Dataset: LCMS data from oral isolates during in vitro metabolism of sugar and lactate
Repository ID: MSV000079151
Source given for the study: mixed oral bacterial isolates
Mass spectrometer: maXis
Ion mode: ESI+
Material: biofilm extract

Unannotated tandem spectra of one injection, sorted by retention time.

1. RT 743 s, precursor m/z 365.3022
[177.0871, 2] [184.0721, 4] [264.2617, 3] [280.1707, 2] [283.0225, 2] [309.2154, 3] [313.2036, 2] [331.2104, 2] [334.2234, 2] [365.3020, 100]

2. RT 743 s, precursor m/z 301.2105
[187.1144, 13] [216.9200, 11] [227.1385, 11] [240.1513, 11] [240.2419, 10] [245.1798, 10] [257.2512, 11] [258.2491, 21] [276.2595, 10] [301.2117, 100]

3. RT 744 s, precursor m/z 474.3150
[134.9990, 22] [137.1329, 9] [200.9569, 14] [270.9760, 9] [351.2032, 10] [406.1052, 10] [471.3165, 9] [471.3716, 16] [472.3558, 10] [474.3132, 100]

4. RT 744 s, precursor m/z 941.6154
[259.9263, 12] [314.9919, 13] [361.9132, 15] [441.0613, 16] [645.9114, 15] [659.3677, 16] [685.3755, 36] [895.5794, 14] [898.3212, 14] [941.6150, 100]

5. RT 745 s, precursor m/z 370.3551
[119.0864, 91] [147.1121, 97] [161.1393, 51] [175.1523, 59] [193.1958, 83] [271.0647, 53] [301.2061, 77] [310.2275, 53] [327.2202, 71] [370.3573, 100]

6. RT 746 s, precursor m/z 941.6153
[226.9506, 13] [287.9757, 15] [306.9725, 12] [313.2670, 13] [531.9795, 12] [685.3769, 27] [750.5797, 13] [779.5538, 15] [874.9551, 14] [941.6130, 100]

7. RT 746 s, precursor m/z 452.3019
[263.1642, 12] [314.3246, 14] [397.1750, 12] [409.3401, 13] [433.3172, 11] [449.2957, 12] [449.7975, 15] [450.2538, 12] [450.7396, 15] [452.3025, 100]

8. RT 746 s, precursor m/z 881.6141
[180.1004, 8] [184.0723, 9] [226.9560, 9] [239.9693, 7] [326.9678, 8] [355.9258, 8] [362.9399, 8] [594.2627, 9] [796.8878, 7] [881.6139, 100]

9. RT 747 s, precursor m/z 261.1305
[174.9931, 7] [203.1476, 9] [217.0695, 9] [220.1828, 8] [259.0895, 8] [259.1119, 10] [259.1984, 10] [261.1302, 100]

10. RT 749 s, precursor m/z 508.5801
[135.0040, 19] [209.0808, 23] [210.1181, 19] [290.7348, 20] [308.9948, 18] [339.2229, 17] [423.2350, 19] [447.9089, 19] [478.7965, 19] [508.5808, 100]

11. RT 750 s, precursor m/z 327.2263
[135.1219, 9] [145.0994, 10] [248.2526, 8] [282.9186, 11] [284.2958, 8] [285.2776, 9] [286.3114, 8] [289.3181, 8] [325.2358, 8] [327.2257, 100]

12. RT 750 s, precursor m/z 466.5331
[165.1649, 11] [281.8651, 11] [328.2289, 9] [332.9471, 10] [345.0834, 14] [384.1121, 9] [413.3441, 11] [419.2605, 9] [423.2881, 12] [466.5344, 100]

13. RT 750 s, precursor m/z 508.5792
[139.8849, 10] [184.9563, 14] [207.0366, 9] [283.8064, 13] [298.1143, 10] [341.1913, 11] [379.7715, 13] [422.2692, 10] [449.8020, 11] [508.5847, 100]

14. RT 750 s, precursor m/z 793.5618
[184.0732, 32] [200.9596, 23] [473.3077, 14] [507.3282, 14] [574.3278, 13] [575.8597, 14] [586.9930, 15] [790.5715, 21] [790.6279, 15] [793.5600, 100]

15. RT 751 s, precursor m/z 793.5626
[122.0678, 10] [184.0725, 24] [265.2798, 10] [350.3047, 10] [369.8272, 8] [465.3358, 8] [606.5562, 11] [650.4866, 9] [790.6517, 12] [793.5682, 100]

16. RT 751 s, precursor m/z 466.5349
[134.9962, 14] [162.9573, 13] [182.0420, 14] [242.2870, 17] [243.2928, 18] [328.2252, 15] [332.9547, 15] [375.7679, 16] [449.2323, 13] [466.5349, 100]

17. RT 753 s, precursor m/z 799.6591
[102.0522, 9] [135.0032, 10] [184.0730, 100] [185.0769, 14] [358.8228, 9] [419.7620, 8] [574.8718, 8] [653.3834, 8] [797.5359, 11] [799.6680, 15]

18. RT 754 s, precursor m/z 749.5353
[111.1175, 9] [158.9630, 11] [184.0719, 28] [226.9548, 9] [353.9161, 8] [416.2423, 8] [426.8292, 11] [579.5383, 9] [746.5067, 10] [749.5387, 100]

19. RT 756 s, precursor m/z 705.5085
[124.1169, 6] [184.0715, 21] [216.9346, 5] [387.9050, 6] [398.2347, 7] [516.1343, 6] [563.5435, 15] [566.5357, 6] [671.9286, 7] [705.5112, 100]

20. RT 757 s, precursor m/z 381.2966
[109.1023, 6] [122.0965, 5] [155.0033, 5] [183.0531, 7] [297.1119, 5] [323.2757, 5] [361.2359, 5] [364.2721, 4] [379.2444, 5] [381.2968, 100]

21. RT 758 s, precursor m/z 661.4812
[135.0017, 9] [184.8913, 8] [269.8633, 8] [359.2298, 11] [505.2859, 11] [533.9180, 11] [595.4418, 8] [658.3574, 9] [659.5426, 10] [661.4819, 100]

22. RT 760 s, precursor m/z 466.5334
[150.1237, 6] [228.9384, 7] [245.1640, 6] [250.9975, 6] [280.8935, 7] [298.9325, 8] [381.3261, 8] [395.3008, 6] [436.8413, 7] [466.5344, 100]

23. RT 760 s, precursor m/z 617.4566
[273.2741, 8] [339.2923, 8] [351.9641, 10] [395.9659, 8] [476.0000, 8] [543.1501, 8] [558.1584, 15] [560.1315, 9] [615.3514, 8] [617.4594, 100]

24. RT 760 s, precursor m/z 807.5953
[125.0988, 15] [146.9809, 19] [173.1287, 14] [184.0716, 100] [226.9591, 14] [525.3287, 12] [803.6591, 19] [804.6615, 18] [805.6450, 15] [807.5927, 46]

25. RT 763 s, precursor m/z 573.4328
[130.0668, 7] [135.9701, 6] [168.9618, 6] [226.9556, 7] [243.9381, 7] [309.9788, 8] [553.3610, 8] [553.6793, 6] [571.7222, 8] [573.4338, 100]

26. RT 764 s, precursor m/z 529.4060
[226.9588, 12] [227.1175, 13] [238.8915, 11] [364.8306, 12] [434.4366, 16] [466.2681, 10] [475.1629, 10] [510.3991, 10] [526.4764, 10] [529.4062, 100]

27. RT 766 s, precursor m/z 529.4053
[173.0110, 12] [267.1633, 12] [359.9018, 12] [361.2320, 14] [384.2487, 15] [391.0353, 12] [425.7855, 13] [526.6041, 13] [527.3534, 13] [529.4080, 100]

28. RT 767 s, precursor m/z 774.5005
[158.9705, 13] [184.0741, 28] [329.1995, 11] [334.1542, 11] [473.9791, 13] [572.9455, 10] [634.8717, 11] [771.6102, 14] [772.4025, 11] [774.5041, 100]

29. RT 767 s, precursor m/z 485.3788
[135.0006, 17] [164.9016, 17] [259.1664, 15] [270.8550, 14] [372.9070, 24] [482.2953, 14] [482.5445, 18] [482.7940, 16] [483.2399, 15] [485.3831, 100]

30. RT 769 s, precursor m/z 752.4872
[184.0687, 14] [247.0126, 9] [265.9710, 8] [445.2639, 9] [570.5261, 13] [571.5225, 9] [642.2501, 12] [709.5174, 9] [750.0297, 9] [752.4902, 100]

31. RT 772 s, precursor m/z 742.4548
[575.8553, 17] [603.5020, 19] [603.5780, 21] [708.4660, 100] [708.9605, 84] [709.4656, 42] [709.9564, 26] [740.5393, 36] [740.5925, 18] [742.4481, 18]

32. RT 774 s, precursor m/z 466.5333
[205.9560, 8] [243.9412, 9] [270.2791, 9] [270.9797, 7] [328.9326, 8] [330.9245, 9] [424.3292, 9] [448.3277, 8] [464.5167, 9] [466.5331, 100]

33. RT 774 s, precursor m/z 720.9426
[158.9656, 12] [184.0721, 28] [243.9459, 21] [378.9113, 13] [686.4521, 100] [686.9529, 73] [687.4529, 33] [687.9495, 22] [688.4811, 12] [718.6010, 25]

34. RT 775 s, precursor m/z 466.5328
[134.9996, 10] [226.9439, 9] [227.1358, 12] [270.9753, 11] [278.2886, 10] [404.2471, 10] [423.3504, 10] [437.7997, 10] [464.3505, 15] [466.5360, 100]

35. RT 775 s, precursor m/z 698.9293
[184.0739, 90] [226.9510, 19] [311.2932, 53] [312.2954, 17] [362.9265, 25] [664.4359, 85] [664.9339, 100] [665.4382, 77] [665.9350, 23] [696.6472, 42]

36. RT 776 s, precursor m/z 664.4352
[135.0087, 58] [264.2774, 69] [270.9839, 100] [278.2826, 57] [283.2614, 61] [311.3058, 78] [414.8980, 67] [495.5843, 57] [545.4345, 65] [661.9675, 95]

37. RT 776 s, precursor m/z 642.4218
[133.0868, 67] [135.0039, 72] [177.1124, 59] [312.3076, 61] [435.2985, 61] [444.3053, 60] [447.0952, 67] [505.8134, 72] [619.7339, 65] [640.4506, 100]

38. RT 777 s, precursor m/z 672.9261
[150.1238, 13] [255.9669, 12] [257.2102, 12] [472.9053, 11] [642.4350, 100] [642.9314, 59] [643.4406, 21] [643.9304, 15] [670.6651, 11] [671.4022, 12]

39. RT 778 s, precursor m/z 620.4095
[135.0037, 4] [291.9369, 3] [359.2202, 3] [415.9764, 4] [455.9979, 4] [475.9999, 4] [540.0123, 13] [541.0119, 4] [558.0212, 6] [620.4179, 100]

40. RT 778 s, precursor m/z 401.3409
[135.0129, 12] [159.1184, 28] [161.1028, 12] [161.1357, 17] [184.0742, 11] [191.1597, 10] [323.3376, 10] [358.0103, 10] [394.2630, 11] [401.3443, 100]

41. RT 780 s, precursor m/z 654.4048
[135.0063, 8] [200.9541, 11] [589.6482, 8] [610.8184, 8] [620.4079, 100] [620.9098, 71] [621.1368, 9] [621.4114, 23] [621.5187, 8] [621.9076, 8]

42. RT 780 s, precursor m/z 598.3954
[132.9882, 2] [134.9989, 2] [158.9630, 2] [200.9456, 2] [227.2134, 2] [270.9796, 2] [528.1033, 2] [547.3517, 3] [596.3848, 3] [598.3967, 100]

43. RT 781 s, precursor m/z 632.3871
[362.9345, 10] [498.0522, 10] [498.7365, 9] [498.9009, 9] [598.3963, 94] [598.9005, 100] [599.4000, 44] [599.9146, 17] [600.4068, 11] [628.7695, 11]

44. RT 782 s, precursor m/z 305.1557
[184.8889, 11] [235.1628, 11] [238.9594, 9] [271.2125, 10] [303.1354, 10] [305.1569, 100]

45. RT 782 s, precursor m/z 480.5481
[260.9511, 11] [308.3483, 9] [343.2674, 10] [353.2018, 12] [396.2954, 9] [435.2712, 9] [439.2914, 10] [474.2831, 14] [478.4340, 10] [480.5462, 100]

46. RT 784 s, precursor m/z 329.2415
[107.0828, 7] [201.0698, 7] [216.8702, 7] [246.8843, 8] [268.2736, 7] [286.3153, 8] [304.3075, 10] [327.1375, 7] [327.2314, 26] [329.2426, 100]

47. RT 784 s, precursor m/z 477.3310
[134.9994, 17] [173.0793, 38] [184.8914, 11] [250.1786, 9] [256.3005, 11] [393.2740, 10] [461.3295, 9] [475.3180, 85] [475.4023, 11] [477.3354, 100]

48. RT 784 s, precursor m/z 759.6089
[126.0043, 14] [146.9815, 19] [181.0870, 13] [184.0733, 47] [216.9171, 13] [285.2568, 15] [475.3398, 23] [720.3354, 13] [756.5471, 16] [759.6121, 100]

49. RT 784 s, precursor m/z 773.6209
[112.1247, 15] [155.1024, 15] [184.0736, 47] [197.0768, 15] [337.2173, 17] [362.9363, 18] [489.3567, 25] [589.5159, 18] [771.5004, 19] [773.6252, 100]

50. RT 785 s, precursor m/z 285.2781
[103.0700, 100] [153.1258, 58] [182.0637, 79] [185.1350, 61] [216.9213, 58] [219.9790, 89] [229.2127, 56] [241.1144, 71] [283.1295, 62] [283.2602, 60]

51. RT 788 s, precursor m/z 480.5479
[258.3053, 10] [261.0538, 11] [373.7378, 13] [384.1357, 10] [413.2756, 11] [439.3078, 13] [464.9928, 10] [477.3299, 17] [478.3357, 10] [480.5494, 100]

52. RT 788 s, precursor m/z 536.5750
[256.2304, 10] [263.0610, 8] [284.2899, 17] [364.8915, 8] [397.2426, 10] [532.3608, 9] [533.3554, 25] [533.8581, 28] [534.3724, 9] [536.5721, 100]

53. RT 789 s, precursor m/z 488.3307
[110.0608, 5] [158.9643, 4] [216.9220, 4] [226.9595, 5] [238.9196, 4] [310.8313, 4] [446.3401, 4] [464.2853, 5] [486.7492, 6] [488.3312, 100]

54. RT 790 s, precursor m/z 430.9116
[90.9748, 15] [158.9642, 17] [226.9510, 100] [227.9494, 17] [244.9061, 14] [271.2127, 13] [365.3142, 14] [400.1600, 16] [418.2961, 14] [428.2415, 17]

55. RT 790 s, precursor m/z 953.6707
[226.9537, 7] [309.0619, 5] [401.9176, 5] [439.7966, 6] [483.3633, 5] [556.9770, 6] [558.4575, 5] [898.2751, 5] [951.6755, 5] [953.6741, 100]

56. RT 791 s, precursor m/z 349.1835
[93.0672, 10] [150.1217, 10] [175.1514, 10] [236.9089, 11] [240.0622, 13] [264.2732, 18] [306.2517, 12] [308.2507, 10] [337.0972, 10] [349.1844, 100]

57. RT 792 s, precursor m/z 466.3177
[135.0042, 6] [177.0569, 4] [270.9728, 4] [333.9510, 4] [358.7704, 4] [368.2373, 4] [400.3628, 4] [463.3092, 4] [464.3134, 7] [466.3185, 100]

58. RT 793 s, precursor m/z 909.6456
[129.9875, 4] [226.9495, 9] [297.2735, 4] [425.8764, 4] [491.2800, 5] [772.5369, 4] [774.5358, 6] [777.6102, 4] [839.6886, 4] [909.6475, 100]

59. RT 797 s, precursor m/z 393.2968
[149.0239, 12] [150.0259, 5] [151.0227, 5] [168.0371, 7] [184.0725, 5] [197.9721, 5] [281.1543, 5] [281.1810, 5] [391.3200, 4] [393.2976, 100]

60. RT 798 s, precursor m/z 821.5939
[122.0527, 9] [184.0734, 20] [226.9539, 22] [310.9189, 9] [393.2981, 12] [523.6132, 10] [542.4884, 9] [642.5688, 11] [749.5942, 11] [821.5938, 100]

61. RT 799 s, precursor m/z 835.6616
[135.0003, 35] [146.9826, 31] [184.0731, 100] [226.9498, 24] [362.9217, 20] [652.5952, 46] [653.6141, 26] [776.5941, 30] [777.5924, 23] [835.6627, 95]

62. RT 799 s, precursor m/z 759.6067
[184.0741, 100] [226.9541, 18] [476.3462, 23] [699.4448, 15] [727.9575, 14] [750.8374, 16] [756.4885, 18] [757.5245, 34] [758.0120, 56] [759.5971, 29]

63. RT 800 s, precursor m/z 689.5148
[217.1050, 5] [226.9518, 9] [269.1516, 5] [326.2745, 5] [420.8724, 5] [549.4998, 10] [550.4794, 9] [675.6438, 5] [686.5251, 4] [689.5167, 100]

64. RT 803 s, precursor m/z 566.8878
[135.0002, 24] [150.1302, 16] [158.9634, 100] [200.9521, 14] [226.9506, 99] [362.9271, 21] [520.5810, 44] [521.5876, 18] [564.6122, 23] [564.6410, 42]

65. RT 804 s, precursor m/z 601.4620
[135.0007, 11] [150.1252, 7] [158.9605, 9] [176.0451, 8] [200.9510, 12] [270.9669, 7] [533.9138, 7] [558.5647, 12] [559.5576, 10] [601.4614, 100]

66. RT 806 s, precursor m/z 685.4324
[150.1275, 7] [151.1378, 5] [206.8999, 5] [287.9662, 5] [312.3032, 6] [353.2507, 5] [617.5107, 10] [618.5424, 5] [683.4347, 8] [685.4343, 100]

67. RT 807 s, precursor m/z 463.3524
[111.1135, 17] [256.9482, 19] [287.1596, 15] [326.9167, 16] [407.3663, 16] [460.3232, 29] [460.3764, 35] [461.3380, 59] [461.3687, 27] [463.3525, 100]

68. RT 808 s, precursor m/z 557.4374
[150.1265, 14] [175.1092, 18] [226.9506, 30] [271.1274, 15] [354.8908, 15] [469.8640, 14] [511.3985, 15] [520.3122, 16] [554.5183, 17] [557.4396, 100]

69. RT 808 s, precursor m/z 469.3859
[135.0091, 4] [141.1663, 4] [180.9484, 5] [336.9327, 4] [359.1891, 5] [430.3030, 4] [466.5345, 19] [467.5332, 10] [467.8158, 4] [469.3882, 100]

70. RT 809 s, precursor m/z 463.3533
[171.0639, 8] [200.9499, 11] [226.9563, 7] [243.9339, 7] [270.9701, 7] [393.1916, 8] [437.2875, 8] [442.8066, 10] [461.3352, 43] [463.3530, 100]

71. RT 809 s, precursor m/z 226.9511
[114.9537, 35] [118.9677, 56] [143.9559, 49] [144.9582, 43] [158.9581, 40] [163.9397, 36] [183.0936, 50] [184.2066, 100] [212.1281, 37] [214.1445, 38]

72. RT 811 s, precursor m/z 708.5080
[439.2031, 21] [495.2690, 89] [496.2686, 48] [551.3295, 43] [552.3270, 27] [564.5544, 17] [607.3889, 23] [663.4534, 100] [664.4549, 47] [708.5129, 80]

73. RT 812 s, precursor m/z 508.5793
[135.0043, 8] [184.0943, 8] [202.9994, 8] [243.9540, 10] [270.9833, 14] [354.9059, 9] [464.3597, 15] [468.3685, 9] [492.5777, 11] [508.5815, 100]

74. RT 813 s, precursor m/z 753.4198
[132.9839, 15] [150.1290, 18] [668.8433, 14] [685.4316, 100] [686.4381, 56] [687.4400, 23] [750.5623, 26] [751.4990, 16] [751.5447, 20] [753.4252, 25]

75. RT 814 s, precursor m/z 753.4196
[111.1156, 8] [226.9529, 9] [613.5547, 9] [685.4375, 100] [686.4346, 20] [690.1335, 8] [711.2582, 7] [750.5170, 11] [750.5608, 8] [753.4125, 10]

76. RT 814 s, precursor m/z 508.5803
[236.0000, 11] [255.9379, 12] [302.0348, 10] [438.1871, 12] [467.3784, 12] [490.4293, 11] [505.2873, 10] [506.3291, 13] [506.5824, 13] [508.5804, 100]

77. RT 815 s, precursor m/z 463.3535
[135.0040, 5] [150.9788, 6] [179.0367, 5] [221.0523, 5] [226.9456, 6] [227.1478, 5] [326.9868, 5] [443.8209, 7] [461.3314, 17] [463.3563, 100]

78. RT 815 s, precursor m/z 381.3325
[135.0043, 8] [175.9583, 6] [176.0639, 7] [184.8917, 8] [226.9539, 21] [312.9929, 10] [315.0066, 7] [349.3340, 6] [379.2397, 8] [381.3338, 100]

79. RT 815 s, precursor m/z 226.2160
[111.1177, 12] [116.9684, 7] [158.9650, 9] [161.9734, 7] [167.1742, 7] [184.2077, 7] [209.1071, 9] [211.1091, 8] [224.2036, 9] [226.2159, 100]

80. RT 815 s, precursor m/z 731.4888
[167.9804, 6] [184.0733, 8] [226.9499, 8] [685.4338, 9] [686.4362, 100] [687.4423, 80] [688.4458, 29] [689.4356, 12] [728.9647, 7] [731.4949, 15]

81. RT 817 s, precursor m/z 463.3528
[129.9874, 7] [158.9673, 11] [200.9559, 11] [226.9636, 9] [243.9351, 10] [259.9169, 7] [270.9794, 8] [442.9237, 10] [461.3364, 19] [463.3531, 100]

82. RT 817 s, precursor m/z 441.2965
[163.1075, 13] [226.9498, 13] [283.1232, 13] [390.2137, 16] [396.3113, 12] [423.3255, 13] [424.3671, 12] [438.4534, 14] [439.2205, 14] [441.2948, 100]

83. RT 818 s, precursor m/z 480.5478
[242.2825, 6] [256.2613, 11] [257.2701, 6] [343.2155, 5] [387.2861, 6] [441.2936, 8] [478.3174, 7] [478.3447, 5] [478.3801, 7] [480.5472, 100]

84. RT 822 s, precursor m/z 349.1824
[137.1354, 9] [164.1438, 5] [164.9122, 6] [184.0700, 7] [264.2668, 13] [265.9615, 6] [304.2593, 6] [347.1711, 7] [347.3358, 6] [349.1842, 100]

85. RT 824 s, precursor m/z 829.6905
[150.1254, 25] [158.9637, 24] [226.9484, 31] [264.2670, 100] [630.6207, 19] [648.6223, 52] [649.6296, 28] [810.6810, 49] [811.6757, 37] [812.6808, 35]

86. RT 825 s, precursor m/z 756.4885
[200.9510, 24] [219.0950, 17] [226.9507, 30] [243.9386, 21] [260.9579, 16] [498.9327, 18] [573.4949, 22] [753.5550, 17] [754.5539, 20] [756.4958, 100]

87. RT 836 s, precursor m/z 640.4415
[136.0031, 23] [200.9554, 24] [265.9632, 24] [283.2603, 57] [311.2930, 30] [340.2073, 24] [355.1391, 26] [448.9598, 24] [637.4518, 31] [640.4412, 100]

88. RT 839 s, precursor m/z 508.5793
[90.9710, 7] [247.1725, 8] [256.3037, 9] [270.3121, 9] [464.3715, 7] [465.3671, 15] [469.3266, 18] [470.3336, 7] [506.5243, 9] [508.5804, 100]

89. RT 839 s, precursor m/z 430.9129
[226.9516, 100] [227.9555, 10] [294.8868, 10] [294.9361, 10] [342.2139, 10] [363.9348, 11] [428.3061, 12] [428.3405, 9] [428.7277, 11] [429.3873, 10]

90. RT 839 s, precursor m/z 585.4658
[135.0011, 16] [136.1119, 10] [150.1230, 16] [158.9608, 13] [200.9545, 17] [219.0861, 10] [226.9484, 24] [315.0044, 10] [583.4016, 19] [585.4680, 100]

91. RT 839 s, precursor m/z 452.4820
[135.0020, 20] [149.0191, 12] [184.9080, 10] [216.9175, 12] [247.0161, 12] [268.3036, 16] [272.9756, 11] [284.2632, 10] [381.2946, 10] [452.4834, 100]

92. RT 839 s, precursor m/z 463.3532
[135.0062, 27] [150.1285, 16] [173.0847, 15] [190.9262, 18] [191.0610, 17] [226.9518, 20] [260.9578, 16] [326.8969, 20] [461.3350, 32] [463.3483, 100]

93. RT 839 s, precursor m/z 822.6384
[158.9662, 15] [191.0665, 16] [207.1404, 17] [226.9505, 16] [362.9255, 17] [689.6526, 17] [761.3610, 15] [785.5144, 23] [819.5826, 17] [822.6395, 100]

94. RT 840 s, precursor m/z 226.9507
[118.9657, 88] [158.9644, 88] [160.1096, 71] [165.1577, 78] [166.1566, 90] [184.2065, 77] [198.1095, 72] [209.1072, 100] [210.1128, 88] [225.1380, 75]

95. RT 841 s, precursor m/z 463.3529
[109.1025, 23] [150.1266, 19] [158.9683, 23] [216.9175, 26] [260.9452, 19] [270.9784, 45] [311.9552, 21] [413.0741, 19] [461.3377, 67] [463.3546, 100]

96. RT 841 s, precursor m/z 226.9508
[90.9748, 66] [92.9770, 81] [101.1137, 65] [115.9699, 59] [143.9609, 67] [147.0916, 67] [158.9633, 100] [167.1432, 63] [184.2267, 66] [185.1111, 61]

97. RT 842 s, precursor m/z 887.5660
[216.9234, 9] [226.9489, 30] [316.0001, 8] [497.3202, 9] [632.3285, 21] [659.3620, 9] [682.8387, 10] [822.6240, 16] [885.6950, 10] [887.5712, 100]

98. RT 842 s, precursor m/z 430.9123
[90.9805, 10] [150.1266, 9] [158.9618, 25] [164.9173, 8] [226.9494, 100] [227.0820, 9] [227.9525, 10] [294.9347, 10] [322.2430, 8] [429.3070, 18]

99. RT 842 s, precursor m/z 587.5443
[150.1327, 28] [226.9530, 11] [244.9654, 10] [299.1674, 14] [306.1962, 11] [312.8276, 10] [391.2921, 12] [438.2831, 15] [585.4597, 36] [587.5457, 100]

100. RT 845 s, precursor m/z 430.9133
[150.1272, 9] [158.9645, 35] [211.0315, 10] [226.8484, 11] [226.9510, 100] [228.9508, 10] [391.2690, 9] [417.2189, 9] [428.3411, 8] [429.3458, 11]
